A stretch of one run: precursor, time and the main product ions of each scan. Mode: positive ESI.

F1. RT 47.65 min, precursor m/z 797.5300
120.9652 100
184.0720 35
195.0015 13
305.9783 24
337.2717 40
338.2746 48
339.2843 60
340.2905 64
341.2928 37
359.2540 9
360.2566 13
410.3564 12
457.2299 26
458.2332 44
459.2395 44
460.2490 36
461.2513 25
625.5109 10

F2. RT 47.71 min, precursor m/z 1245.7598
556.6044 20
619.5602 16
723.5234 12
765.8839 11
767.7957 9
844.7042 17
862.8822 14
946.4808 20
1042.7501 26
1064.5916 10
1065.9938 12
1102.1877 9
1115.9973 25
1117.4487 19
1201.9034 17
1212.1957 13
1227.8975 100
1228.8934 10

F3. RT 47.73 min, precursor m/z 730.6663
184.0350 100
184.9721 11
339.3508 5
340.0566 20
341.1389 10
387.4654 6
391.4061 4
392.4415 7
589.6942 13
632.7050 6
670.5769 8
671.7117 10
672.6672 10
679.8110 4
694.7476 6
695.6311 7
712.6179 33
713.6155 37

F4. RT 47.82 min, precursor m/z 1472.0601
514.4504 8
515.5295 17
638.5511 22
639.6060 46
640.4911 9
672.4188 3
697.6022 73
698.6821 100
699.6249 45
700.3866 2
879.6143 4
880.6095 4
1115.8451 6
1117.9888 4
1362.8171 3
1371.2727 3
1412.2229 2
1454.5159 5

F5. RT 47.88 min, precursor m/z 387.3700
81.1107 2
105.1039 12
109.1063 3
123.1158 4
125.1592 2
137.1532 6
165.1364 2
167.1312 1
193.2457 1
249.2918 14
267.2940 100
268.0410 3
369.3773 7

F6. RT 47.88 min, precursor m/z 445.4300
132.1374 29
314.3398 11
359.0251 1
387.3728 100

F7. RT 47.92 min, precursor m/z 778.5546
269.2338 8
287.2071 16
339.3199 71
361.2754 49
441.3150 7
475.3990 10
533.5933 4
551.4740 4
607.5710 9
625.5819 15
687.5530 16
697.6136 11
703.5256 4
705.5568 28
721.5909 4
723.6030 9
761.6106 100
762.6956 4

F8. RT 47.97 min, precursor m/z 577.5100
135.1514 18
149.1040 13
220.2035 12
237.2029 38
238.2377 35
239.2322 19
264.2568 10
265.2531 43
266.2494 46
319.3382 11
320.2779 15
321.2966 17
322.3242 18
339.3256 59
340.3052 100
341.3163 33
559.6097 29
560.5224 10

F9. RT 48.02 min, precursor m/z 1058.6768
241.2203 2
514.2316 3
554.6323 22
572.7045 100
573.3848 3
680.4386 2
716.8798 4
724.8214 2
733.6925 4
734.8278 15
806.6980 3
884.7291 3
895.9418 6
896.7883 42
928.0625 2
1014.8270 4
1026.8209 3
1040.6984 19

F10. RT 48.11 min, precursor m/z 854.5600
184.1424 10
287.1199 11
548.6255 7
575.6486 14
594.4812 8
669.6522 11
670.6060 6
724.6088 7
739.0090 8
767.8745 8
779.2891 8
796.6672 7
808.7174 8
825.1317 10
836.6995 64
837.6663 100
838.5127 7
844.4136 7

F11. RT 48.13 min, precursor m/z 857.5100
203.0314 2
265.0447 2
282.9908 100
441.3355 1
501.2807 2
575.5721 34
576.3653 2
597.5768 83
598.4580 4
615.6108 8
672.6908 1
783.5753 1
839.5227 4

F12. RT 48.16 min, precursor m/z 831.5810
184.0047 33
283.0063 39
339.3552 5
469.3214 8
475.3148 5
493.3521 36
495.3499 37
549.6516 19
571.5865 27
602.1307 5
646.6610 23
731.6549 4
771.5750 11
773.6401 6
795.8636 5
799.1309 6
813.6646 100
814.6443 8

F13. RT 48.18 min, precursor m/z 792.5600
184.1449 11
605.6609 31
606.7042 24
607.7014 100
619.4578 7
623.5361 7
650.6651 7
660.6929 6
662.6747 7
716.8439 6
733.7114 11
734.8840 17
756.7263 13
757.8254 8
758.7386 7
760.9402 7
774.7080 82
775.8119 14

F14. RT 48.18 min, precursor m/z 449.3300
100.1105 17
141.0184 65
142.1570 74
143.1644 16
149.9881 10
168.0986 7
287.8393 14
289.1828 29
290.1577 58
291.0947 80
307.2281 22
308.2478 54
309.2461 78
323.2689 7
391.4660 57
431.4652 100
432.3644 19
433.1779 39

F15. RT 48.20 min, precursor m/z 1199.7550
605.6995 33
651.7368 30
684.6878 30
809.7482 22
813.4352 29
848.3767 48
875.6917 60
909.2109 26
971.4851 39
1033.9542 100
1067.8217 42
1126.3850 50
1138.1686 72
1141.1184 45
1153.9939 24
1156.1471 24
1181.6763 63
1182.6240 41

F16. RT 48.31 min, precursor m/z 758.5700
183.9986 100
184.9772 2
280.9857 24
341.0724 3
355.1295 3
414.9497 2
429.1507 16
476.4685 2
503.0925 24
504.1664 2
522.4645 4
549.6691 2
573.5531 17
617.5753 13
699.6202 2
700.5710 3
740.5887 15
741.6112 4

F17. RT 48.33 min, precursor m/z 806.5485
184.0595 28
535.3184 14
563.5225 10
619.5431 17
621.6814 7
632.5563 6
646.5613 13
647.5488 100
648.5023 53
664.5320 10
674.5021 7
675.5754 57
676.5536 88
692.5182 21
704.5648 9
720.7249 7
760.7007 20
788.7000 15

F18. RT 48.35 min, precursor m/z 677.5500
124.9991 2
184.0723 100
185.0759 29
186.0767 13

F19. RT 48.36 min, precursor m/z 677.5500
184.0819 100
185.1069 36
186.0927 16
555.4691 3
619.7158 1
621.4736 2
658.8338 1
659.6693 20

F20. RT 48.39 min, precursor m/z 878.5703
100.9817 7
100.9863 8
110.0697 11
131.0095 8
150.8174 8
166.9753 8
169.1047 8
184.0717 35
286.9887 100
290.8935 7
460.2088 11
554.5016 10
685.4743 9
734.4650 8

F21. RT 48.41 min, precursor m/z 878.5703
286.9688 100
287.9600 5
325.2316 4
554.5582 6
581.5913 4
615.6078 4
623.4329 4
679.5095 9
748.5684 4
761.8613 4
791.8300 4
792.5688 4
802.7010 6
818.7070 8
820.7860 10
850.5680 4
860.6665 34
861.7072 17

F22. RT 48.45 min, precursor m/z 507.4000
123.1306 3
224.9838 3
251.1631 3
255.2169 3
329.3859 15
419.3067 3
433.4350 4
447.3991 8
448.4072 8
449.4111 6
451.4066 8
461.5486 5
471.4446 6
477.3608 5
479.4930 3
489.4627 100
490.3793 9
499.2097 8

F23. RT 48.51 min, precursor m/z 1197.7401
307.1640 38
603.5946 59
698.6062 23
756.4154 50
819.6405 43
837.6951 56
841.9410 25
893.3729 31
897.4724 18
906.8781 100
924.0052 24
947.4799 38
1077.8169 22
1100.0659 30
1124.0135 62
1152.9572 22
1179.8816 71
1197.7386 21

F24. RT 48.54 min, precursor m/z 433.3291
85.1202 19
99.0943 11
127.1391 37
141.0868 54
149.0107 39
211.0608 5
275.0863 100
289.1998 72
293.2447 23
307.2820 18
318.9580 6
320.9393 48
323.0058 41
345.2593 6
375.3983 6
377.4320 5
415.4455 54
416.3446 19

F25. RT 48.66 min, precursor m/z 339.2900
81.0530 14
95.1120 17
97.1352 13
107.1129 7
109.0765 16
111.1255 10
121.1040 17
123.0601 8
125.1424 5
135.1037 25
151.0960 8
163.1064 11
181.1585 5
209.2101 5
265.2517 100
303.3502 8
321.2892 38
322.2951 10

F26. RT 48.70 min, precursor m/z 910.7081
283.0698 11
524.9039 9
575.6353 100
648.6215 18
649.7185 10
650.6423 35
651.6676 12
685.5669 7
693.3016 7
723.1302 7
780.4902 7
823.7378 7
850.4342 12
852.6957 12
875.5063 16
876.3716 7
892.7449 37
893.6274 13

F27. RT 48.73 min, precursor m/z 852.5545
497.4925 13
498.2614 17
592.7847 19
667.8239 32
697.7373 16
718.7246 14
737.7966 100
751.7440 14
765.6344 25
767.6980 17
777.8147 12
792.6593 28
793.8323 41
796.9850 12
808.1211 16
834.6885 66
835.7267 26
843.0537 13

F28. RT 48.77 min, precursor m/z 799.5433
136.9386 6
173.0199 2
184.0721 100
185.0758 12
202.8559 2
220.2524 2
263.1293 3
285.0016 3
339.2857 6
427.2695 2
443.1842 8
457.0002 3
457.2003 9
461.1962 8
475.2140 12
616.4938 6
627.5309 12
740.5125 2

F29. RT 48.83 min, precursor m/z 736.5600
184.0452 89
185.0661 25
186.0931 7
263.2420 8
475.3783 11
549.6064 15
550.6715 18
551.5230 99
595.6185 8
601.5586 15
660.6299 8
676.6694 14
677.7294 24
678.6399 100
680.5515 9
701.1671 9
718.5680 64
719.5808 40

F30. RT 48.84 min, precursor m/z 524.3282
117.0762 12
131.1247 7
167.0362 15
193.1930 6
195.1749 6
207.1166 18
221.0708 30
233.2275 13
235.1510 7
268.3239 13
296.3538 9
311.2550 21
325.0988 10
351.3053 8
429.2737 100
505.4245 13
506.5078 93
507.3565 63

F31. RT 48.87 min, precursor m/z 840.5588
184.1101 51
227.1761 20
463.3464 20
475.2560 16
476.4307 20
485.3274 25
501.3928 18
502.3914 24
504.3759 25
633.7406 13
655.7546 100
725.8074 33
753.8029 16
781.6344 21
782.7803 20
805.6647 14
822.6819 70
823.7976 14

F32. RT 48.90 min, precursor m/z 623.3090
249.2201 3
267.2422 38
322.0205 29
371.1850 1
566.9324 1
567.5398 8
604.6655 6
606.2404 100

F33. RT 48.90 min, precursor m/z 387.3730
95.1169 5
97.1044 8
105.0758 15
109.1496 5
111.1324 5
123.1541 4
125.1534 3
137.0901 6
139.1637 2
151.1339 4
165.1992 3
193.1691 2
249.2395 15
267.2635 100
267.8746 6
351.3057 2
369.3381 13
370.3879 2

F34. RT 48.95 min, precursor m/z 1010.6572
309.0813 8
391.9039 10
490.3986 9
493.0675 9
505.6877 11
506.5652 59
605.6352 8
718.7091 8
731.6631 7
823.4440 10
830.5596 10
848.6183 16
905.0525 13
922.8889 9
925.6757 23
966.9764 10
992.9167 100
993.7319 47

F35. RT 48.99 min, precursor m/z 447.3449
83.0499 2
85.0650 18
99.0725 13
141.0500 63
148.9746 3
288.0463 5
289.1161 100
290.0889 1
307.1365 24
431.1981 1

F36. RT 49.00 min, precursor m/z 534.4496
123.0364 8
170.9514 10
184.0972 7
258.2712 8
306.2974 6
348.4178 11
391.1332 7
420.4040 9
447.3988 8
476.4364 6
478.7392 9
479.4199 13
492.7058 6
498.4146 7
499.2963 10
502.5107 12
516.5025 100
517.5140 38

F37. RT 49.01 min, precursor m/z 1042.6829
282.3009 3
498.4719 2
520.6116 1
538.5220 15
539.9576 1
556.5609 100
557.8721 1
700.7057 1
718.0238 6
718.6554 25
719.5370 1
729.6550 3
880.6420 39
982.8905 1
993.0948 1
1010.7968 2
1024.7139 10
1025.6943 3

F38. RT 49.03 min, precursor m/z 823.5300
120.9653 100
195.0014 13
339.2870 47
340.2908 57
341.2935 37
363.2867 36
364.2898 51
365.2942 30
366.3062 12
385.2693 13
386.2711 21
387.2744 13
459.2444 24
460.2491 34
461.2512 24
483.2449 24
484.2485 45
485.2510 33

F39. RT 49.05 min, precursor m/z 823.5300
361.2828 5
365.3616 7
386.3439 5
387.2915 5
457.3360 13
458.3608 15
459.2648 47
460.2649 50
461.2762 37
483.2866 44
484.2915 77
485.2643 100
486.2906 21
487.3339 13
651.7030 8
678.5009 7
764.6093 9
805.5925 42

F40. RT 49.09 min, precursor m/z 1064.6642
527.3513 4
902.7607 100
903.7556 54

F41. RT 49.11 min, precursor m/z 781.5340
93.0691 3
95.0851 5
98.9836 4
107.0845 2
109.1006 3
119.0846 2
121.1002 5
124.9989 7
135.1161 4
146.9805 2
149.1312 3
155.0093 15
184.0721 100
185.0756 12
222.0872 5
289.2502 3
339.2856 3
553.4943 4

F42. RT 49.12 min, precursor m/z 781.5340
184.0759 12
339.3556 22
363.3567 26
579.5618 6
594.5020 9
609.6100 11
622.5530 17
623.5658 10
627.6736 14
650.5817 8
651.5901 20
689.6218 18
707.7272 29
722.7103 12
723.6964 7
725.6158 15
735.7404 8
763.6399 100

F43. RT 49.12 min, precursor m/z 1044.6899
266.8341 4
310.6998 4
349.6978 5
456.0891 4
469.3736 4
565.6464 4
620.3821 5
706.9117 4
729.1548 5
754.3748 5
882.5851 100
883.5828 22

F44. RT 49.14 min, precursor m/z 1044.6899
538.5890 13
539.6684 11
540.5724 10
556.5922 48
557.5922 75
558.6097 70
718.7592 9
719.8960 12
720.6696 20
721.3380 2
880.7709 8
881.9081 28
882.7521 100
883.7682 30
1009.4467 4
1026.8594 17

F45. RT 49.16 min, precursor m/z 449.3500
141.1125 74
142.1033 52
143.0771 13
149.0572 3
165.1833 3
289.2097 33
290.1995 82
291.1794 100
307.2782 6
308.2325 19
309.2907 26
391.4081 10
393.4346 3
407.4918 4
413.4560 7
431.4278 44
432.4465 4
433.1762 7

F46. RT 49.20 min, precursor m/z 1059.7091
485.2701 39
541.4532 33
557.5109 43
573.6209 72
650.8488 37
746.6383 52
874.8523 51
875.8607 51
881.4448 53
897.8545 73
898.7333 48
945.1752 60
954.8096 30
981.8257 26
999.8496 33
1023.6831 71
1041.7069 100
1042.6600 38

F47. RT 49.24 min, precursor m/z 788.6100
184.0011 100
184.9986 7
186.0294 3
449.3127 4
450.2349 3
457.3373 2
475.3493 3
476.3365 5
522.4108 3
524.4548 2
602.7079 3
603.6038 60
604.5215 1
605.6125 1
647.6226 3
770.6791 17
771.8267 3
788.6010 5

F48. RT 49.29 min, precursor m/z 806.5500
183.9963 29
535.4044 8
563.4563 17
604.4953 4
619.4891 33
632.5676 10
634.5625 4
646.5307 10
647.5265 100
648.5049 35
664.5718 10
674.5341 5
675.5220 27
676.5118 47
692.5496 22
747.6169 5
760.6355 22
788.6835 9

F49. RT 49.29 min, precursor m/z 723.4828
95.0844 1
124.9989 1
133.0846 2
146.9807 14
184.0721 65
185.0760 7
186.0768 2
500.4801 2
518.4915 2
540.4719 100
625.5132 1
647.4186 1
664.4627 31

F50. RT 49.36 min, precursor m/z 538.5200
256.2708 26
264.2702 38
265.2493 17
281.0989 5
282.2614 52
283.0523 9
298.3213 1
300.2902 85
301.2589 2
415.2924 7
443.3482 3
502.6074 6
503.8783 2
505.2447 21
506.2872 2
520.6487 100
521.3339 51
522.2938 3

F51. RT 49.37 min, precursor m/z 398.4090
128.0484 2
199.1458 9
269.2648 2
296.3305 2
299.1483 53
309.3795 13
313.2664 2
323.3625 2
324.3890 6
335.1786 2
352.3917 3
353.3451 3
362.2969 3
363.2849 3
366.4315 2
370.4487 8
380.4087 100
381.3529 21

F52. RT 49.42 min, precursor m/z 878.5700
287.0330 38
304.1353 13
337.2512 12
536.4893 13
551.4493 15
597.3254 17
679.6012 14
686.6755 11
736.6467 16
772.8519 15
791.7123 22
793.7010 22
797.8704 26
819.5217 16
842.7151 20
846.5416 27
860.6229 100
861.6084 38

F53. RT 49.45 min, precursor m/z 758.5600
184.0414 100
281.0778 14
341.1565 3
355.2064 2
415.1327 1
429.1891 8
494.4688 1
503.2726 14
504.2470 2
573.5422 4
617.6927 10
700.5803 2
740.6204 7
741.5343 4

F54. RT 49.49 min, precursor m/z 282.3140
85.1125 3
121.1546 7
123.0620 4
135.1587 4
149.1580 7
163.1914 4
165.1300 5
170.1558 10
184.2161 5
212.1548 5
222.2133 7
223.2238 6
226.2254 5
240.2049 3
254.2540 4
264.2716 45
265.2494 100
282.3108 90

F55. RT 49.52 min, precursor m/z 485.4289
217.1981 6
354.7253 8
359.1799 7
365.3416 12
367.1246 7
371.2696 8
383.3559 6
387.4218 31
425.3812 24
427.4037 12
429.4703 12
449.4557 13
450.4201 6
455.4402 8
457.4732 10
466.5216 41
467.4945 100
468.4119 42

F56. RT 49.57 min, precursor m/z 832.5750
184.0624 33
258.0944 14
281.0541 13
355.0789 51
575.6484 24
645.5276 27
647.7262 22
672.6343 20
673.6335 100
674.5398 41
700.7155 11
701.6060 40
702.5555 62
718.4995 18
731.6071 15
786.6443 29
814.6947 44
815.6475 17

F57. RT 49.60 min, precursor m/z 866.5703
418.3778 10
485.2817 16
552.7394 63
553.7629 34
575.6074 11
606.8210 9
610.5692 9
659.7332 14
751.8092 11
768.7015 14
779.6929 20
790.6328 12
793.1400 8
807.8572 12
808.8107 16
830.6073 24
848.6656 100
849.8384 43

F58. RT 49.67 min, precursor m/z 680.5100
124.9991 5
184.0722 100
185.0759 27
186.0766 13

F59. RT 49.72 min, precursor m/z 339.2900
81.0877 12
83.0945 9
95.0921 19
97.0862 15
109.0847 18
121.0525 14
123.1386 11
125.1106 5
135.1004 20
139.0545 5
149.0896 14
151.1258 11
163.1859 10
177.1500 8
191.2165 5
247.2414 48
265.2539 100
321.2888 16

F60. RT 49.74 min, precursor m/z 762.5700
184.0099 100
185.0008 21
185.9800 5
339.3286 4
496.4656 3
504.6752 2
575.6499 7
576.5773 10
577.5900 78
579.6560 3
603.5921 9
621.6685 53
632.6804 2
703.8586 5
704.7134 30
726.7217 3
744.6685 35
745.6345 5

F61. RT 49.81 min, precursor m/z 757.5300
95.0846 3
97.1023 2
98.9834 2
121.1002 3
123.1175 3
135.1159 3
146.9801 3
155.0093 30
165.0954 2
184.0722 100
185.0757 15
193.0969 3
195.0017 12
265.2505 7
307.3154 2
339.2872 36
490.8442 2
541.3069 2

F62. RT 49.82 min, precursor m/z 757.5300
184.0201 11
185.0568 3
265.1663 5
281.0576 5
339.3207 100
355.0300 4
419.2758 11
429.1549 5
503.1541 7
579.0474 3
603.6223 2
665.6415 2
683.5583 15
697.7808 2
698.6045 5
699.6351 4
739.5830 98
740.4347 4

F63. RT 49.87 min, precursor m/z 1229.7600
665.4100 37
678.7251 41
704.8875 16
807.7349 13
816.3059 39
846.6783 29
847.8524 73
899.9788 22
938.8392 100
963.3855 45
1084.1710 55
1089.0020 29
1097.8301 39
1109.7476 42
1160.4956 13
1170.9603 31
1193.8329 18
1211.7006 14

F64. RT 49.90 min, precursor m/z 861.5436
506.5142 10
507.6041 11
518.6113 43
519.6227 80
521.6013 15
536.5741 31
537.5023 72
575.5020 11
588.2689 8
601.5641 91
676.8312 17
699.6425 30
729.6570 11
730.5942 29
785.7339 15
803.7347 20
843.6610 100
844.7554 21

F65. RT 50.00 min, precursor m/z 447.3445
85.1070 12
99.1013 15
141.0841 55
148.9919 5
289.0923 100
289.7358 2
307.1463 22
431.2516 1

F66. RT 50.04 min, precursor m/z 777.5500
184.0099 80
184.9960 10
339.3168 54
340.2906 62
341.3510 29
522.5341 8
523.5869 11
592.6124 12
605.6641 10
663.5911 5
665.0837 5
717.4120 9
718.5325 24
719.6422 16
741.7263 14
742.4355 7
759.6642 100
760.6667 18

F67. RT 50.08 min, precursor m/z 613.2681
137.1293 1
221.2693 2
239.2159 39
240.0506 1
313.3124 1
327.3716 3
340.0902 22
356.1067 5
357.2251 6
358.1130 5
557.4732 2
593.4348 1
594.7217 9
595.7088 24
596.3406 100
597.1114 1

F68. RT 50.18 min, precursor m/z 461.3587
83.0543 10
85.0617 38
99.0660 50
141.0465 71
149.0777 10
155.0556 42
166.9481 8
239.2103 4
288.1642 6
289.2270 74
301.9352 6
303.1152 62
307.1870 100
321.2313 85
404.3274 5
405.2819 4
443.5113 32
444.3941 6

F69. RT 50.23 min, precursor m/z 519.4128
117.0027 5
233.1676 4
235.2568 6
251.1946 3
264.2951 100
265.2735 67
273.2818 4
281.1288 5
311.3096 9
459.4629 4
461.4130 4
463.4011 15
473.3426 3
484.4253 4
491.4928 3
501.4514 99
502.5796 19
503.3698 6

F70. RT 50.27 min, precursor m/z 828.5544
184.0871 37
472.2087 10
490.4172 6
515.4166 5
546.4150 5
573.2821 4
643.7177 19
666.5040 6
686.5228 4
687.7620 6
754.5038 11
768.7097 6
770.7424 12
772.6777 5
792.8878 7
793.6833 5
810.6213 100
811.7627 30

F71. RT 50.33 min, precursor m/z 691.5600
98.9832 1
104.1066 1
124.9991 5
184.0723 100
185.0759 26
186.0766 12

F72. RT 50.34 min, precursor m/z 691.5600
184.0603 100
185.0452 29
186.0453 11
672.7420 4
673.6833 17
674.5928 1

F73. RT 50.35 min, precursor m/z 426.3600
93.0287 7
107.0057 67
109.1182 7
119.0985 6
135.0200 30
136.0341 18
136.9996 70
170.0358 8
273.3013 8
306.3600 20
314.3165 5
338.3627 5
366.4340 10
368.4005 22
380.4692 77
398.4110 6
408.4122 100
409.3884 44

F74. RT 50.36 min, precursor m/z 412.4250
99.9799 7
162.9734 8
167.0969 8
189.0148 25
295.0969 9
295.9987 8
298.3105 16
301.1395 100
366.3709 39
393.4213 9
394.4015 100

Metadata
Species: Homo sapiens
Acquired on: LTQ Orbitrap Velos
Method: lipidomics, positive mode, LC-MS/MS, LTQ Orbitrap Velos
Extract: MPLEx chloroform/methanol, lipid phase
Treatment: icMERS-CoV infection
Time: 48 h
Material: primary human airway epithelial cells
Title: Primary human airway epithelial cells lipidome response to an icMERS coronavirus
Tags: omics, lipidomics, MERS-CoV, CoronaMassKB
